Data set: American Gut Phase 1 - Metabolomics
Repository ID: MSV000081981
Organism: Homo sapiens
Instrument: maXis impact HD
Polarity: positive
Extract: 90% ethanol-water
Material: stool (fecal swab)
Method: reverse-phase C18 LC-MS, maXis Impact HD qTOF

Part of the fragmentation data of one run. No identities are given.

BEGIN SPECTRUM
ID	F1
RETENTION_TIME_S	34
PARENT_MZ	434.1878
93.066 771
151.084 742
193.044 771
201.066 628
231.016 600
260.089 742
263.026 714
266.934 742
298.172 657
309.927 856
323.128 714
329.156 742
342.952 685
343.370 600
344.153 799
362.801 856
373.191 628
373.961 628
381.942 657
406.143 999
416.153 771
418.274 771
END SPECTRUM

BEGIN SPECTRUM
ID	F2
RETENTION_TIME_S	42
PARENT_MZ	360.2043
79.053 66
89.067 101
110.976 74
120.082 177
133.081 66
147.074 79
159.982 66
163.036 69
166.087 999
177.063 79
187.151 66
189.048 56
195.123 592
196.127 88
203.071 98
254.086 61
267.281 59
304.101 66
323.075 76
337.144 56
341.088 54
358.150 108
END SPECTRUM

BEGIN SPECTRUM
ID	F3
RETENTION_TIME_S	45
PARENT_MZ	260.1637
126.091 588
138.034 735
176.989 705
197.128 470
198.132 529
201.924 676
214.048 588
236.996 999
END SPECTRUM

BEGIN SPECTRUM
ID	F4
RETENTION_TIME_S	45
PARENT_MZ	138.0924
91.023 81
104.033 180
121.043 87
126.045 189
135.049 474
138.092 999
END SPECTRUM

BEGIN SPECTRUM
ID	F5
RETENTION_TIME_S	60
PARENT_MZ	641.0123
166.091 687
230.930 531
244.992 999
247.932 968
363.045 780
374.194 562
376.900 874
378.116 812
407.661 937
440.181 937
472.173 874
495.978 656
507.138 593
533.068 780
537.996 500
547.996 624
555.728 656
602.011 999
END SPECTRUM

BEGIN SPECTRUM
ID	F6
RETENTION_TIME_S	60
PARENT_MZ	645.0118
201.097 553
219.055 617
245.933 553
281.030 595
300.983 680
328.080 361
353.977 468
397.067 340
413.035 999
441.224 510
459.440 723
468.867 553
530.088 617
537.154 340
546.114 617
564.241 617
612.111 531
618.251 531
640.776 595
END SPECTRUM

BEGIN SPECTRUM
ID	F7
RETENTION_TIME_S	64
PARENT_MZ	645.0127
107.029 541
219.095 458
236.913 458
238.000 479
321.129 582
337.032 645
367.161 832
381.405 479
397.053 666
419.974 999
424.997 416
433.828 437
439.929 354
499.572 582
502.053 500
525.571 458
539.477 520
560.713 624
563.766 354
574.133 500
641.503 624
645.021 645
END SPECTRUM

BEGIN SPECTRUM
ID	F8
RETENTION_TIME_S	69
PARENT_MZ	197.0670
110.978 79
124.991 85
126.970 71
134.006 57
136.934 52
140.045 128
151.964 101
156.970 101
169.048 79
171.028 60
176.010 82
178.996 60
192.984 49
197.068 999
END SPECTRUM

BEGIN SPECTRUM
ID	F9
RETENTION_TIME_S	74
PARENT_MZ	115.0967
74.936 207
90.950 353
115.096 999
END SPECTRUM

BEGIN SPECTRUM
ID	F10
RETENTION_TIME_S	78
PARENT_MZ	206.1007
118.065 60
132.080 30
144.082 75
146.060 355
159.092 62
188.072 999
189.074 135
206.098 41
END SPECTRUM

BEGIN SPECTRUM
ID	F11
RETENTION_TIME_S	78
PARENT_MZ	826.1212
146.065 102
170.061 66
188.076 289
205.097 339
206.104 68
276.921 75
288.936 108
312.897 54
393.955 106
411.979 63
457.917 79
469.014 54
494.008 63
499.952 72
535.100 75
560.964 75
577.797 52
620.871 56
622.026 999
623.034 224
643.985 75
704.829 50
END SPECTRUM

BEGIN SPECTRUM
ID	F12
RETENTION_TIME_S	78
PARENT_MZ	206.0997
118.065 75
132.082 44
142.065 36
143.074 33
144.079 92
146.060 329
147.066 34
159.093 45
188.071 999
189.074 165
END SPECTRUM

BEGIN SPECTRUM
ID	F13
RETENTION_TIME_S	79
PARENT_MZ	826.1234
179.000 51
185.960 56
188.070 191
205.096 416
206.078 63
226.909 49
286.110 61
326.958 51
373.957 53
416.980 51
458.935 63
476.018 53
497.599 49
524.726 60
622.027 999
623.044 116
623.090 85
624.042 53
644.841 66
686.021 60
687.105 51
729.490 60
END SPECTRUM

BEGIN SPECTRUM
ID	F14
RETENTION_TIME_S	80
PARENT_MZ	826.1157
146.062 41
173.088 40
188.072 156
189.076 78
205.100 207
205.957 52
227.988 44
246.919 43
247.933 40
269.936 102
287.942 46
352.944 44
475.971 40
537.815 53
596.812 44
622.026 999
623.034 140
625.031 40
637.796 46
663.131 44
714.006 49
775.059 50
END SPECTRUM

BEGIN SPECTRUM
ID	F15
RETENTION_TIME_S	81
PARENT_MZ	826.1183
188.070 164
205.098 241
206.095 50
373.967 32
413.979 88
477.992 107
540.009 96
621.921 33
622.030 999
623.031 164
664.987 31
689.001 67
730.513 33
END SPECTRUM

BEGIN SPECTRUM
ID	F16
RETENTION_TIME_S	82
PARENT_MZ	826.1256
146.061 51
161.136 48
188.072 239
189.062 30
205.097 338
212.906 31
289.945 65
330.923 38
431.001 44
537.173 31
539.999 82
553.417 32
570.016 31
586.975 42
616.465 45
622.031 999
622.980 41
623.037 89
624.015 47
687.465 31
740.938 35
END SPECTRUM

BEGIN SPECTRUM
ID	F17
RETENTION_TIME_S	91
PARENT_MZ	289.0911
84.046 65
101.019 85
115.957 48
132.065 48
133.015 135
145.015 68
177.959 53
205.891 60
222.018 63
231.088 60
248.864 68
265.040 68
265.072 60
266.922 60
271.239 41
289.090 999
END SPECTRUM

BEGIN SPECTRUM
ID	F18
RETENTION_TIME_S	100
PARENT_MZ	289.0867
83.047 50
90.978 41
99.113 41
99.985 49
130.088 91
133.022 44
144.102 38
163.109 53
171.111 74
180.031 44
193.097 61
199.061 50
228.020 44
231.083 52
248.044 38
252.135 41
263.906 39
266.913 107
271.115 71
281.024 42
287.206 55
289.090 999
END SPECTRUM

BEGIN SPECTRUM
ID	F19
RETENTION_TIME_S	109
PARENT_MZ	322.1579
102.967 108
107.049 63
114.946 84
134.942 75
154.110 63
159.073 72
181.099 75
187.049 105
205.935 75
206.115 69
231.122 81
250.931 72
268.944 81
269.079 60
277.094 141
298.911 57
303.071 75
303.143 999
304.046 57
304.147 223
320.148 108
322.158 328
END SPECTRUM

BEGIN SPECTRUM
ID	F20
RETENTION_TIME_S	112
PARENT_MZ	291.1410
106.113 147
116.071 66
158.930 78
176.102 84
176.959 48
177.997 60
189.045 63
189.074 87
197.097 108
200.880 54
228.910 60
232.096 78
259.116 51
265.810 63
272.127 69
284.990 63
286.073 93
289.152 87
291.142 999
END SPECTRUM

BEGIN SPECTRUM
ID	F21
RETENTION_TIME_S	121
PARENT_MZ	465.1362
131.008 91
139.957 97
140.067 120
145.101 97
190.028 84
198.049 97
248.923 97
258.110 87
261.118 116
264.951 100
267.099 120
283.115 116
306.039 113
340.401 84
353.041 78
369.091 78
390.242 84
415.014 97
418.041 110
433.073 87
435.109 100
465.137 999
END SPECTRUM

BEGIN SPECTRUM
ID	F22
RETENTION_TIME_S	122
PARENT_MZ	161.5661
113.035 351
119.005 115
126.041 200
135.049 151
139.052 751
139.982 418
145.016 127
148.059 999
END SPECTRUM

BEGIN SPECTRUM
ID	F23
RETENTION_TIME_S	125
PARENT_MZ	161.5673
74.954 138
100.990 149
113.033 202
113.960 90
126.044 728
132.062 212
135.044 85
137.009 96
138.987 143
139.052 999
139.987 143
145.013 106
147.045 149
148.056 669
159.800 138
END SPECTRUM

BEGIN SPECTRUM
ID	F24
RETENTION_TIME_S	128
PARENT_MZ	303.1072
86.098 47
128.063 57
130.067 121
131.115 76
149.004 69
153.162 43
175.124 67
176.108 59
185.138 41
212.950 45
215.903 47
227.178 61
236.011 63
239.024 129
245.918 47
256.168 53
279.991 84
281.087 43
285.201 55
287.125 82
287.896 63
303.103 999
END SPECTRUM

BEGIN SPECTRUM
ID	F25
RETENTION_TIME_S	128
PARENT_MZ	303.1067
86.093 106
116.964 130
130.067 92
156.066 194
186.090 88
196.056 88
199.091 92
199.177 120
201.075 120
207.059 111
210.064 148
211.209 83
212.090 148
214.097 74
235.051 157
247.168 143
253.055 106
255.081 139
285.079 120
301.159 245
303.109 999
END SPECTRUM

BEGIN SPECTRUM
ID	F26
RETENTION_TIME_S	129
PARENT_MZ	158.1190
76.930 40
97.009 40
97.063 119
106.991 153
125.005 58
129.950 46
139.113 54
143.064 56
153.956 52
158.117 999
END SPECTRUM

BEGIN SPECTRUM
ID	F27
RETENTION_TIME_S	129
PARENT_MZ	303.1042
98.096 82
123.081 99
130.069 109
141.090 76
144.103 254
152.074 105
215.042 79
230.078 96
231.081 501
233.891 82
233.973 92
237.009 76
239.030 139
243.875 115
259.078 89
265.125 122
274.077 79
275.060 96
275.094 79
279.055 82
282.050 122
303.106 999
END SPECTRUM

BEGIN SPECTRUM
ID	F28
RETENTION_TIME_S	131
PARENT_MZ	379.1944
143.075 37
159.006 63
186.983 46
196.031 48
205.053 39
228.088 37
228.201 59
229.955 42
243.057 44
246.980 37
252.067 53
252.222 46
302.346 90
332.127 100
341.914 44
349.154 46
357.041 51
361.148 136
362.139 46
370.912 48
377.144 311
379.193 999
END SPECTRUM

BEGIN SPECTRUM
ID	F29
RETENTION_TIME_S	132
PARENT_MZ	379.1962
84.082 85
104.069 60
116.072 92
138.058 67
173.988 65
179.035 82
187.116 65
189.108 77
191.069 80
203.064 72
227.199 72
231.097 85
263.101 65
267.015 75
340.069 97
347.136 72
361.142 130
362.137 72
363.113 67
377.140 537
377.332 72
379.194 999
END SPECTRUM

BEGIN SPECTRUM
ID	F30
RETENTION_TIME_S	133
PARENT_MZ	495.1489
157.088 57
162.128 98
190.085 55
205.023 65
223.143 52
234.100 54
250.159 55
262.128 54
265.098 52
267.130 57
281.746 54
298.045 54
331.022 61
359.859 75
363.962 61
375.195 111
420.224 86
451.545 57
479.230 67
493.149 98
493.263 55
495.148 999
END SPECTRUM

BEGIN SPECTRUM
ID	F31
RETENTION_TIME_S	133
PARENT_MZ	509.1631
133.085 107
136.073 102
195.059 65
200.054 130
211.058 85
213.130 100
229.118 65
236.056 80
246.998 57
259.079 87
266.085 67
330.112 62
349.176 70
357.074 62
395.214 62
445.049 75
465.721 102
487.172 77
489.176 62
490.186 77
507.193 125
509.161 999
END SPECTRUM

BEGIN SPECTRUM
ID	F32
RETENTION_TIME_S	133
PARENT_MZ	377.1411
84.080 82
120.079 88
125.988 88
131.087 82
149.012 198
167.023 113
187.067 94
194.218 160
200.109 91
234.134 110
234.913 101
237.999 82
243.021 79
251.127 116
271.765 145
275.112 85
288.826 82
289.088 82
313.220 107
319.129 94
337.133 97
377.141 999
END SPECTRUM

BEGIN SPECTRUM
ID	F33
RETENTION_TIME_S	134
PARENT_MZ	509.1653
160.075 54
203.005 43
203.084 46
209.102 44
218.112 44
220.053 36
247.991 37
259.120 36
275.791 43
321.122 46
326.119 44
351.176 36
386.150 39
394.169 56
395.217 54
404.178 53
431.004 37
435.521 39
469.240 51
507.070 37
507.190 82
509.163 999
END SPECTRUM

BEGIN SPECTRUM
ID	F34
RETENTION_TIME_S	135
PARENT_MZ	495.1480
76.039 33
145.107 45
171.082 42
195.069 35
239.088 54
251.066 31
288.109 36
319.133 33
338.211 34
340.886 36
346.800 36
356.182 45
358.144 44
371.142 33
375.205 135
388.036 36
424.265 48
426.700 52
450.195 43
479.945 33
492.096 34
495.151 999
END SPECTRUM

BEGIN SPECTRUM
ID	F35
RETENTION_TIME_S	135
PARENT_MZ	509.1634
81.073 62
97.066 69
116.075 56
120.078 56
141.097 69
196.110 64
227.084 71
244.996 60
254.891 77
269.142 56
283.149 64
287.139 73
367.176 56
378.189 56
393.202 69
394.171 81
395.189 71
429.166 99
487.950 77
490.207 56
507.147 184
509.163 999
END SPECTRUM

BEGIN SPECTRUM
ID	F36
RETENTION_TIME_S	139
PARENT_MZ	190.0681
87.041 33
110.099 31
113.035 33
121.969 27
126.042 73
138.051 37
139.054 111
143.926 30
148.055 243
150.968 38
153.130 31
154.095 25
161.066 215
161.972 24
163.031 27
166.053 34
174.992 26
176.991 47
177.058 34
183.060 39
190.068 999
END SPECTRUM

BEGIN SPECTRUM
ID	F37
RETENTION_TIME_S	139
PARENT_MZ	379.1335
159.032 38
163.029 38
177.044 54
227.206 34
233.061 31
277.096 66
319.140 100
377.143 999
379.132 833
END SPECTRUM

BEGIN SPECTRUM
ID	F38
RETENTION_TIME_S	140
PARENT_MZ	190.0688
101.995 76
114.971 38
117.046 78
126.042 133
146.061 59
148.058 90
161.065 88
167.978 105
177.042 74
179.002 57
180.100 83
185.012 57
190.069 999
END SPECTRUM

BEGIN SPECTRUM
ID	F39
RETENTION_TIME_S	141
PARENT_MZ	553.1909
89.059 90
133.062 49
134.087 71
163.046 49
177.110 52
230.117 47
231.001 54
239.086 47
255.059 49
269.011 50
287.088 56
309.120 47
318.941 47
327.201 49
346.874 47
352.773 68
358.089 49
371.224 70
393.221 82
425.157 56
425.751 50
553.191 999
END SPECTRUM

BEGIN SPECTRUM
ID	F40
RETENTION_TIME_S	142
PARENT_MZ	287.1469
86.096 166
103.076 188
113.064 194
157.099 211
161.957 188
192.999 194
193.999 171
215.052 223
216.056 188
220.006 154
220.032 240
227.818 217
229.039 291
229.094 166
240.151 160
251.163 154
256.061 194
263.049 166
264.016 166
285.115 194
285.201 188
287.143 999
END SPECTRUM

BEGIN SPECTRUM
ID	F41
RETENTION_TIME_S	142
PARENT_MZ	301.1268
86.095 68
89.061 40
102.054 31
102.946 39
116.072 30
121.005 33
141.053 40
144.104 31
157.134 35
160.133 30
186.108 53
223.147 33
232.055 36
237.152 56
238.063 34
239.092 31
249.102 53
258.985 29
278.094 40
279.013 49
299.099 59
301.127 999
END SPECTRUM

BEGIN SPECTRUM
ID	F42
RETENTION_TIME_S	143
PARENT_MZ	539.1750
89.061 53
109.078 30
120.084 31
140.063 31
156.076 29
195.012 32
229.093 28
292.981 27
293.013 26
324.107 51
375.205 27
419.224 111
420.223 47
459.214 30
488.751 31
520.264 28
525.201 27
531.298 32
537.043 34
537.164 47
537.277 30
539.175 999
END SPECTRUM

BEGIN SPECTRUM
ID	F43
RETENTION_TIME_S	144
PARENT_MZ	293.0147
86.096 92
107.086 61
124.074 61
140.014 68
143.110 61
157.089 95
167.070 74
172.100 92
182.053 83
205.102 126
230.070 89
232.072 65
241.040 77
248.065 74
266.107 89
267.875 74
268.946 83
269.031 95
271.919 65
272.161 74
288.177 83
293.017 999
END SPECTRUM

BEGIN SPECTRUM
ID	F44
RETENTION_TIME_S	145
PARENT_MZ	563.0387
156.014 34
241.089 43
271.036 39
293.015 999
293.139 41
294.018 190
295.010 163
311.026 177
313.018 30
328.132 35
392.204 34
END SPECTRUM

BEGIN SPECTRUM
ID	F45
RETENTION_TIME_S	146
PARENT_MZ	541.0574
156.012 375
157.015 58
158.008 35
271.032 999
272.033 125
END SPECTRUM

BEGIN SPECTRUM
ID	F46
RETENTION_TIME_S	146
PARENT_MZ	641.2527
89.060 163
133.087 275
156.012 143
177.112 107
271.033 115
371.227 999
372.231 202
END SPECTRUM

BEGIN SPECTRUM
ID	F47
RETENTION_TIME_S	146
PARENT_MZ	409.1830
349.183 114
407.189 999
409.185 658
END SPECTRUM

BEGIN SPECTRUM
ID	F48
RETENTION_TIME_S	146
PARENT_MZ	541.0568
92.048 42
156.012 438
157.015 60
271.032 999
272.036 100
273.030 41
END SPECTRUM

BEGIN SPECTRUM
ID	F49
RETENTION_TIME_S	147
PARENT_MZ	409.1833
349.185 102
407.189 999
409.185 184
END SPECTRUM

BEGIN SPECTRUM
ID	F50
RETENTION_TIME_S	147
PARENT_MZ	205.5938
100.991 32
124.990 42
126.045 108
128.051 40
130.027 42
130.924 32
135.050 38
139.052 87
141.039 51
145.018 103
148.060 42
149.133 32
150.028 32
160.056 82
161.066 484
163.030 242
181.040 129
182.879 76
183.079 999
187.118 32
189.042 51
199.026 38
END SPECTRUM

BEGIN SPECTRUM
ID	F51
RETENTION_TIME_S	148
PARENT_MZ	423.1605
94.072 25
150.016 27
159.031 32
163.030 65
189.043 27
191.045 27
207.058 72
251.082 37
256.039 26
277.102 35
287.951 27
304.107 28
321.113 39
363.160 107
364.158 29
365.159 27
421.170 784
423.159 999
END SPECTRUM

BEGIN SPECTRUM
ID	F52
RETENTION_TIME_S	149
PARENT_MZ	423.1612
251.083 34
319.103 31
363.163 175
364.174 40
421.166 999
423.159 508
END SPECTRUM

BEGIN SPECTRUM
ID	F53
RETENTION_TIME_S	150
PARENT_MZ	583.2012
93.068 28
133.087 29
239.910 27
243.821 26
253.023 24
280.982 25
325.065 28
334.115 31
387.099 36
423.073 30
425.981 29
431.106 26
450.237 33
463.251 124
464.260 68
481.259 40
482.276 27
483.263 93
510.055 32
546.959 29
580.173 40
583.203 999
END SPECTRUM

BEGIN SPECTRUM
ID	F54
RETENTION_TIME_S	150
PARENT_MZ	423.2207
127.040 36
131.084 30
161.047 34
208.995 61
233.089 38
289.101 44
305.158 82
307.061 32
313.135 37
332.209 31
345.043 38
356.037 33
358.070 37
363.159 104
375.091 33
378.018 36
382.105 38
391.201 59
392.190 43
421.168 999
421.234 32
423.220 804
END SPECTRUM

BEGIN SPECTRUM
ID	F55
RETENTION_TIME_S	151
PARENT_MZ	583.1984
83.049 67
153.069 52
174.054 50
174.072 60
180.063 50
243.945 95
283.112 73
347.075 64
412.042 64
463.243 122
480.252 56
481.256 71
482.260 67
483.288 64
519.691 54
526.271 69
541.300 54
556.625 73
567.126 58
581.162 85
581.224 62
583.198 999
END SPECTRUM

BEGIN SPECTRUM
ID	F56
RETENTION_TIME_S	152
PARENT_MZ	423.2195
103.040 51
114.066 43
133.085 42
140.115 45
154.084 42
167.093 43
176.150 42
198.063 45
229.022 55
238.011 58
261.113 40
288.022 51
298.989 46
357.819 48
363.132 49
389.144 43
391.189 55
400.481 59
414.188 43
421.176 326
421.237 51
423.221 999
END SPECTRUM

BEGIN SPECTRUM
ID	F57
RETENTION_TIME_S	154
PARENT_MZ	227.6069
124.993 51
126.043 100
138.042 38
139.052 220
140.052 38
145.017 173
148.056 36
161.064 554
162.067 51
163.027 341
181.040 165
183.078 640
183.139 32
189.044 135
196.089 73
205.093 999
206.090 46
207.056 374
207.090 77
208.059 37
218.099 44
225.067 84
END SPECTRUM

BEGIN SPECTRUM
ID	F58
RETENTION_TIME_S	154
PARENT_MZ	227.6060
89.057 38
131.063 31
139.051 108
145.016 125
161.066 475
163.028 179
164.028 52
174.076 76
181.039 150
182.076 34
183.077 406
185.928 32
189.042 190
196.125 39
198.116 47
204.967 40
205.035 83
205.092 999
206.090 52
207.054 354
212.870 44
225.067 135
END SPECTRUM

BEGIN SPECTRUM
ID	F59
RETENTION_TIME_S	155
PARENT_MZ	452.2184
393.211 531
394.211 82
395.214 39
452.219 999
END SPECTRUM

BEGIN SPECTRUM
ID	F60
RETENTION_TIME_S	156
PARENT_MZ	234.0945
75.035 72
82.980 32
85.066 35
88.105 38
136.049 49
139.053 58
145.018 46
147.039 156
155.046 86
161.063 83
181.038 31
183.078 115
184.950 31
185.068 25
196.083 91
203.072 66
205.067 68
205.091 68
206.083 25
207.051 105
221.068 53
234.095 999
END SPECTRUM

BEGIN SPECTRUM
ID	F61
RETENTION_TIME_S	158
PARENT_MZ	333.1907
86.095 55
89.056 59
100.076 69
138.818 64
149.066 57
157.100 64
169.973 50
173.125 49
243.068 57
260.098 62
270.042 62
272.192 50
273.705 61
298.152 57
302.024 50
308.899 55
309.033 55
327.290 59
331.104 88
331.156 52
331.239 52
333.190 999
END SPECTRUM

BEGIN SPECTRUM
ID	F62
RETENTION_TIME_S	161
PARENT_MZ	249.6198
89.058 83
139.051 127
145.018 59
152.059 56
161.064 240
163.027 176
174.073 89
181.040 91
183.077 198
189.043 142
190.051 43
193.067 47
196.086 95
205.036 77
205.093 340
207.057 292
211.049 40
218.102 55
225.061 90
227.107 999
231.046 54
233.073 165
END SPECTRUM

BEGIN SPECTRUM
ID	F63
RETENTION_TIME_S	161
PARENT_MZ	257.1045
126.044 125
128.042 113
138.037 103
146.040 185
147.036 385
152.061 207
160.044 598
168.052 107
174.073 435
178.998 110
182.059 182
183.080 836
198.990 103
203.077 103
205.012 185
218.100 138
223.028 144
226.127 110
234.098 144
249.042 476
251.079 103
257.102 999
END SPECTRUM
